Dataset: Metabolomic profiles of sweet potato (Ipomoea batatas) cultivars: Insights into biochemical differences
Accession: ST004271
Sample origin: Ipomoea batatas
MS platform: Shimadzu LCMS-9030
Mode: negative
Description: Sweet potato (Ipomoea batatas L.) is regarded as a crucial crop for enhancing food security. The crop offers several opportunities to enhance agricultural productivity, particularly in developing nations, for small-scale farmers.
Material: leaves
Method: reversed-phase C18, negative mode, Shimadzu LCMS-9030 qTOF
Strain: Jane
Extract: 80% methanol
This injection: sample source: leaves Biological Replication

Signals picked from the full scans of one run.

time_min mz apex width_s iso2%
4.14 411.1661 2.1e3 5 -
4.14 727.2521 1.5e3 3 -
4.14 695.2925 1.2e3 5 -
4.14 839.1856 1.2e3 9 -
4.14 619.2077 9.4e2 2 -
4.15 515.2815 1.5e3 2 -
4.15 441.1762 1.4e3 5 -
4.15 824.5600 1.3e3 4 -
4.15 829.3147 1.2e3 5 -
4.15 579.2904 1.0e3 3 -
4.15 369.0619 2.6e3 6 -
4.15 604.3050 2.3e3 6 -
4.15 595.2800 2.1e3 16 -
4.15 433.2446 1.6e3 8 -
4.15 667.3146 1.6e3 4 -
4.15 374.1907 2.9e3 5 -
4.15 606.3182 9.5e2 7 -
4.16 415.1980 3.4e3 5 -
4.16 469.2214 1.5e3 8 -
4.16 551.2701 1.0e3 2 -
4.16 767.1877 1.7e3 1 -
4.16 640.3380 1.6e3 3 -
4.16 553.1947 1.4e3 7 -
4.16 683.2874 1.2e3 11 -
4.17 945.5979 3.6e3 4 28
4.17 459.1876 2.5e3 5 -
4.17 835.3433 1.5e3 5 -
4.17 468.0939 1.1e3 6 -
4.17 637.2878 2.4e3 11 -
4.17 596.3099 2.3e3 5 -
4.17 724.6883 2.0e3 1 -
4.17 604.2144 1.8e3 7 -
4.17 725.1707 1.2e3 2 -
4.17 604.1295 1.1e3 2 -
4.17 707.3306 1.0e3 2 -
4.17 677.3270 1.7e3 4 -
4.17 593.2738 1.6e3 4 -
4.17 621.2959 1.6e3 5 -
4.17 725.3612 1.4e3 2 -
4.18 418.1913 2.2e3 5 -
4.18 692.3188 1.2e3 5 -
4.18 725.3375 1.2e3 4 -
4.18 537.1995 1.2e3 7 -
4.18 776.4762 1.1e3 4 -
4.18 724.6123 9.4e2 3 -
4.18 607.2980 1.8e3 12 -
4.18 557.1940 1.3e3 4 -
4.18 591.1768 9.4e2 5 -
4.18 462.2432 3.2e3 16 -
4.18 682.2815 2.8e3 11 -
4.18 596.8111 1.5e3 5 -
4.18 724.1567 1.2e3 3 -
4.18 679.5040 9.8e2 3 -
4.18 425.1465 9.6e2 6 -
4.18 725.2417 9.5e2 3 -
4.19 603.2111 3.7e3 6 -
4.19 775.4730 2.4e3 5 -
4.19 791.4916 2.2e3 5 -
4.19 443.2292 1.2e3 7 -
4.19 724.6629 2.7e3 2 -
4.19 743.1634 1.5e3 9 -
4.19 740.4948 1.4e3 5 -
4.19 597.2607 1.1e3 2 -
4.19 711.3988 1.0e3 5 -
4.20 705.2047 2.9e3 5 -
4.20 453.0604 1.3e3 11 -
4.20 713.2484 1.1e3 6 -
4.20 989.6237 1.9e3 3 -
4.20 398.1316 1.7e3 4 -
4.20 191.0194 1.5e3 10 -
4.20 580.1272 1.2e3 4 -
4.20 734.2981 1.1e3 6 -
4.20 887.2035 1.0e3 11 -
4.20 408.1209 2.2e3 4 -
4.20 533.2039 1.7e3 5 -
4.20 875.3352 1.4e3 7 -
4.20 887.4513 1.4e3 5 -
4.20 619.2037 1.3e3 4 -
4.20 537.2563 1.3e3 4 -
4.20 469.0547 1.3e3 10 -
4.20 313.1152 1.2e3 4 -
4.20 483.1345 1.1e3 2 -
4.20 765.1647 9.6e2 5 -
4.20 691.3150 9.4e2 2 -
4.21 319.1668 2.8e3 4 -
4.21 751.1900 2.4e3 5 -
4.21 603.3043 2.3e3 6 -
4.21 617.2244 2.1e3 4 -
4.21 605.2242 1.9e3 6 -
4.21 706.2085 1.3e3 5 -
4.21 516.2477 1.3e3 5 -
4.21 741.4968 1.0e3 2 -
4.21 275.1138 3.3e3 4 -
4.21 443.2466 3.0e3 4 -
4.21 661.2146 1.1e3 4 -
4.22 459.2610 3.1e3 6 -
4.22 797.2705 1.0e3 2 -
4.22 439.0661 1.4e3 10 -
4.22 438.1580 1.0e3 4 -
4.22 713.3048 9.4e2 9 -
4.23 569.2260 2.7e3 6 -
4.23 707.2933 2.1e3 5 -
4.23 335.1174 1.5e3 5 -
4.23 421.2085 1.4e3 5 -
4.23 619.1453 9.8e2 2 -
4.23 614.1002 9.7e2 6 -
4.23 620.2807 2.7e3 5 -
4.23 468.2176 2.6e3 4 -
4.23 535.2566 2.1e3 4 -
4.23 560.1869 1.3e3 6 -
4.23 501.2350 2.7e3 13 -
4.23 289.1085 2.3e3 5 -
4.23 328.0910 1.6e3 10 -
4.23 727.2496 1.5e3 11 -
4.23 511.2562 1.4e3 5 -
4.23 595.2049 1.4e3 4 -
4.23 601.2304 1.1e3 5 -
4.23 480.1989 1.0e3 8 -
4.23 515.2816 9.8e2 2 -
4.24 557.2610 1.4e3 4 -
4.24 746.2771 1.0e3 4 -
4.24 291.0910 1.8e3 5 -
4.24 429.2046 1.4e3 5 -
4.24 597.1021 1.1e3 8 -
4.24 453.2240 1.9e3 4 -
4.24 673.2534 1.5e3 6 -
4.24 570.2305 1.2e3 6 -
4.24 843.4258 1.2e3 7 -
4.24 591.2556 1.1e3 2 -
4.24 701.2825 1.0e3 3 -
4.24 709.3069 1.0e3 4 -
4.25 745.2730 2.0e3 8 -
4.25 514.2061 1.1e3 7 -
4.25 505.3722 9.4e2 4 -
4.26 473.2305 3.2e3 5 -
4.26 617.1927 1.9e3 6 -
4.26 611.1785 1.6e3 10 -
4.26 516.2536 1.4e3 2 -
4.26 521.2059 9.9e2 5 -
4.26 703.2591 9.8e2 4 -
4.26 873.3217 9.8e2 8 -
4.26 604.2911 9.7e2 5 -
4.26 441.1684 1.2e3 5 -
4.26 596.2807 1.0e3 8 -
4.26 593.2251 9.4e2 8 -
4.26 595.1439 2.5e3 5 -
4.26 534.2440 1.3e3 7 -
4.26 643.2397 1.2e3 7 -
4.26 655.1442 9.6e2 4 -
4.27 457.1775 3.0e3 7 -
4.27 753.2962 2.0e3 6 -
4.27 597.1598 1.6e3 5 -
4.27 642.2308 1.0e3 3 -
4.27 561.1979 2.4e3 6 -
4.27 471.1746 1.5e3 5 -
4.27 523.2165 1.5e3 6 -
4.27 945.2483 1.4e3 5 -
4.27 503.1886 2.0e3 4 -
4.27 857.3271 1.0e3 4 -
4.27 677.2871 9.5e2 3 -
4.28 470.1789 2.9e3 4 -
4.28 576.1709 1.6e3 5 -
4.28 591.2063 1.4e3 10 -
4.28 775.2848 1.0e3 6 -
4.28 805.3304 1.0e3 5 -
4.29 441.0826 1.2e3 5 -
4.29 541.2846 1.1e3 2 -
4.29 603.2857 2.3e3 3 -
4.29 457.2457 1.5e3 9 -
4.29 641.2371 2.1e3 5 -
4.29 589.3240 1.7e3 13 -
4.29 475.1534 1.5e3 5 -
4.30 533.2403 3.5e3 7 -
4.30 597.2207 3.1e3 6 -
4.30 290.1072 1.3e3 5 -
4.30 441.1555 1.3e3 4 -
4.30 456.1716 1.3e3 4 -
4.30 576.2538 3.6e3 8 -
4.30 545.2038 3.3e3 5 -
4.30 590.1970 2.7e3 4 -
4.30 709.3948 1.2e3 4 -
4.30 843.3100 1.2e3 6 -
4.31 721.1393 1.3e3 8 -
4.31 160.0799 1.3e3 5 -
4.31 611.3403 1.2e3 5 -
4.31 711.3592 1.2e3 6 -
4.31 599.2209 1.1e3 3 -
4.31 529.1358 1.1e3 3 -
4.31 565.2078 2.2e3 4 -
4.31 903.6684 1.7e3 5 -
4.31 385.0272 1.2e3 5 -
4.31 351.0512 1.1e3 10 -
4.32 733.2935 3.3e3 5 -
4.32 571.2312 2.2e3 4 -
4.32 440.1549 1.8e3 5 -
4.32 610.2021 1.7e3 4 -
4.32 709.8958 1.1e3 4 -
4.32 571.2233 2.6e3 6 -
4.32 511.1828 2.4e3 6 -
4.32 577.2308 2.3e3 6 -
